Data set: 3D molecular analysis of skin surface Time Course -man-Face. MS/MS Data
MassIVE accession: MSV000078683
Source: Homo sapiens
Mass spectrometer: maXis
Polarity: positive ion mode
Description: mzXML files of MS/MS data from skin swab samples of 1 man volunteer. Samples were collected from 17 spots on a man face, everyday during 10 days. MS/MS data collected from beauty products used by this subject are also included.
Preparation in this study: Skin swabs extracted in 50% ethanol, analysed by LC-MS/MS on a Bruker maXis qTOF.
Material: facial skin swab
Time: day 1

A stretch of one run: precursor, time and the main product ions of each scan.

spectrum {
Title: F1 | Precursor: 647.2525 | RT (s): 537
mz|Relative intensity
164.9220|310
165.9165|76
166.9383|84
210.9209|104
229.0207|85
232.9075|999
233.9066|167
238.9510|114
247.1202|82
249.1517|98
253.1416|80
271.1522|84
373.9828|76
447.9232|84
511.2947|127
527.7833|120
560.5150|82
579.2499|107
579.2817|74
580.3002|71
582.4016|131
582.9103|87
599.7312|74
601.3798|87
614.4078|82
624.4056|96
644.4330|136
647.2527|354
}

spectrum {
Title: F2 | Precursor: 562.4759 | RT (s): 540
mz|Relative intensity
90.9738|127
158.9717|108
226.7826|99
227.9621|145
237.2132|99
291.2205|102
347.2483|130
362.9279|102
407.3100|121
416.2840|133
425.2656|93
427.3202|127
430.9182|223
447.3512|130
493.2549|173
493.3412|158
494.2476|133
539.2352|96
540.0350|182
542.0211|155
556.8560|124
558.8942|170
559.4003|297
559.4562|96
560.3480|124
560.4053|121
560.4829|108
562.4825|999
}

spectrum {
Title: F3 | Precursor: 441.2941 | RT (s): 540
mz|Relative intensity
118.8785|34
207.8886|185
214.2526|178
225.7767|34
242.2856|212
270.3111|308
271.1985|82
341.3065|178
350.1434|171
371.1407|253
371.1752|239
421.2120|68
425.3887|233
438.5016|999
438.7841|178
439.3096|205
439.5028|472
}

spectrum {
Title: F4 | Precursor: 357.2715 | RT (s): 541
mz|Relative intensity
117.1014|139
231.8701|212
355.1216|238
357.2765|999
}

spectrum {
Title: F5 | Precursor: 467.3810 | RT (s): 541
mz|Relative intensity
151.1900|96
220.2192|105
226.9536|108
259.0278|116
271.1266|96
280.2669|93
328.9162|141
330.0722|108
334.0544|42
354.9306|102
377.9237|88
399.1454|141
406.4351|116
458.3930|74
461.8340|99
463.3750|198
463.4264|110
464.3394|147
464.5024|23
464.6655|82
465.1632|102
465.3735|999
465.6813|31
465.7644|40
465.8460|34
467.3808|578
}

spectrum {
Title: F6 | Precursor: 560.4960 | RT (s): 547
mz|Relative intensity
225.1069|118
271.2144|68
286.9495|110
295.9430|89
298.6953|55
308.2888|136
353.0948|113
353.9068|129
414.6768|110
422.8835|84
427.3153|73
430.9062|63
445.7270|71
466.2531|105
494.3045|102
515.4694|147
556.8315|87
556.9019|118
556.9348|47
557.1769|84
557.4537|92
557.5221|76
557.5785|89
557.8991|144
558.4108|87
558.6223|147
558.6881|163
560.4943|999
}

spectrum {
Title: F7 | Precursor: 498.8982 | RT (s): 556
mz|Relative intensity
184.8935|73
201.8659|77
205.1052|60
226.8989|111
226.9513|999
227.0818|94
227.2678|41
227.9514|97
278.1476|41
294.9400|106
320.8651|104
324.0459|41
348.1045|53
362.6802|65
362.9238|288
407.1883|80
429.2713|68
430.3441|102
430.9080|80
451.3536|65
455.3069|87
480.3721|29
496.2927|51
496.3503|75
497.3174|121
497.3513|94
}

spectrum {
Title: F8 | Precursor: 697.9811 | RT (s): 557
mz|Relative intensity
158.9627|178
166.0880|192
226.9527|246
281.1629|182
283.2626|219
292.9475|192
309.2886|169
311.2985|329
343.2312|246
359.2883|187
362.9189|187
427.4999|260
430.9091|999
498.8977|192
560.9714|164
561.3108|187
605.4514|214
612.4402|210
628.4275|155
632.4402|169
634.5342|155
682.5251|160
694.9719|155
695.0296|237
695.5439|182
695.7276|310
696.0111|182
697.9797|935
}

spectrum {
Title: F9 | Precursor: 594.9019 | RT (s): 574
mz|Relative intensity
226.9531|409
269.1763|454
283.2596|590
326.9799|590
351.3580|530
362.9385|651
388.8407|924
411.3884|469
430.9022|575
455.3461|636
524.8154|500
525.2827|484
525.3810|515
527.4587|409
530.4156|681
551.3555|954
551.6905|727
556.8550|515
566.7047|590
578.5491|666
586.2532|666
591.5001|484
591.5515|999
592.4085|439
592.5131|500
592.6799|424
593.1984|817
593.3972|878
}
